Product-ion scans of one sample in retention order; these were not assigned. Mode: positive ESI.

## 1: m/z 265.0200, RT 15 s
Ion m/z	218.9838	219.9847	200.9728	170.9965	98.9753	241.9995	158.9965	189.0069	104.1069	144.9808	190.9886	162.9917	201.9739	116.9858	128.9858	110.9753	177.0072	243.0007	122.0711	265.0223	174.9917	146.9962
Int.	1.00	0.31	0.19	0.11	0.11	0.10	0.08	0.08	0.08	0.08	0.08	0.07	0.05	0.05	0.05	0.04	0.04	0.04	0.03	0.03	0.02	0.02

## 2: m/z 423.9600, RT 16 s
Ion m/z	365.1057	203.0556	90.9766	173.0296	143.0190	203.0386	85.0285	366.1078	150.9979	224.0450	277.0081	185.0420	245.0623	201.0120	177.0013	127.0391	106.9506	202.9772	233.0504	229.0035	144.0181	290.0286
Int.	1.00	0.57	0.43	0.40	0.30	0.24	0.24	0.20	0.19	0.18	0.17	0.17	0.16	0.16	0.15	0.15	0.15	0.14	0.14	0.13	0.12	0.12

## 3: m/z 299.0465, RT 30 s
Ion m/z	161.0187	173.0122	191.0224	162.0217	89.0599	299.0475	87.0441	133.0860	201.0103	283.1753
Int.	1.00	0.10	0.08	0.06	0.03	0.03	0.02	0.02	0.01	0.01

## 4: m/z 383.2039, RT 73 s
Ion m/z	225.1102	181.0837	157.0497	97.0285	226.1129	140.0682	217.0704	115.0391	178.0320	73.0288	368.1289	85.0283	176.1430	74.9753
Int.	1.00	0.34	0.30	0.17	0.11	0.08	0.04	0.04	0.02	0.02	0.02	0.02	0.02	0.02

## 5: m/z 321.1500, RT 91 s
Ion m/z	303.1411	321.1527	304.1445	99.0441	241.1446	123.0804	223.1340	221.1176	211.1342	225.0081
Int.	1.00	0.65	0.13	0.04	0.03	0.02	0.01	0.01	0.01	0.01

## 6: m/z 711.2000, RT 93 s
Ion m/z	127.0391	139.0391	163.0390	123.0440	291.0861	247.0599	135.0438	289.0706	271.0592	287.0551	151.0390	301.0698	275.0546	259.0596	409.0917	165.0549	427.1019	73.0288	283.0591	128.0428	147.0431	257.0432
Int.	1.00	0.73	0.40	0.39	0.35	0.34	0.22	0.21	0.19	0.18	0.17	0.16	0.16	0.15	0.14	0.10	0.06	0.05	0.04	0.04	0.04	0.04

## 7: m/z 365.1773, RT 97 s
Ion m/z	365.1784	347.1679	185.0806	205.0453	348.1709	153.0545	167.0704	217.0395	301.1218	125.0597	283.1122	137.0596	345.1111	226.0933
Int.	1.00	0.92	0.16	0.16	0.14	0.06	0.01	0.01	0.01	0.01	0.01	0.01	0.01	0.01

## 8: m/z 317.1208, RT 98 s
Ion m/z	317.1208	87.0441	149.0598	150.0632	175.0963	259.1148	105.0336	263.0914	88.0476	106.0370	263.1497	73.0288	151.0649	102.0915	185.0810	131.0704	89.0597	283.1171	157.0860	118.0861	265.1077	197.0805
Int.	1.00	0.49	0.19	0.17	0.11	0.08	0.04	0.02	0.02	0.02	0.02	0.02	0.02	0.02	0.02	0.02	0.02	0.02	0.02	0.02	0.02	0.01

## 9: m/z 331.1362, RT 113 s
Ion m/z	149.0598	331.1364	105.0335	269.1389	74.0967	99.0442	109.0648	187.0970	151.0758	233.1167	251.1275	267.1226	169.0857	125.0598	95.0492	173.0962	297.1330	167.0702	191.1060	123.0807	279.1225	285.1332
Int.	1.00	0.66	0.07	0.07	0.04	0.04	0.04	0.03	0.03	0.03	0.03	0.03	0.02	0.02	0.02	0.02	0.02	0.02	0.02	0.02	0.02	0.02

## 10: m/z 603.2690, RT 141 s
Ion m/z	415.1638	245.0694	263.0798	416.1676	227.0586	246.0729	85.0649	264.0837	307.1511	89.0597
Int.	1.00	0.90	0.45	0.20	0.15	0.09	0.06	0.03	0.03	0.01

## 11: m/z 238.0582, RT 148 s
Ion m/z	105.0335	149.0598	95.0492	150.9841	212.9844	163.0754	106.0369	133.1012	150.0632	221.1175	220.9897	123.0805	59.0496	111.0804	214.9847	109.0648	99.0442	85.0285	105.0697	107.0855	119.0854	81.0337
Int.	1.00	0.52	0.11	0.10	0.08	0.07	0.06	0.05	0.04	0.04	0.04	0.04	0.03	0.03	0.03	0.03	0.03	0.02	0.02	0.02	0.02	0.02

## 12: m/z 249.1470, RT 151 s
Ion m/z	249.1461	191.1063	231.1380	99.0441	171.1168	105.0334	145.1013	131.0853	189.1266	123.0803	161.0962	173.0965	121.1013	161.0119	81.0702	107.0855	93.0699	185.1323	95.0855	229.0745	109.1011	109.0647
Int.	1.00	0.08	0.08	0.07	0.07	0.07	0.06	0.05	0.05	0.05	0.05	0.05	0.04	0.04	0.04	0.03	0.03	0.03	0.03	0.03	0.03	0.03

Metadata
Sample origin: Homo sapiens
Acquired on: Q Exactive
Method: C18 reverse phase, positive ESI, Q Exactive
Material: arm skin swab
Extract: ethanol-water (9:1)
Time: day 3
Accession: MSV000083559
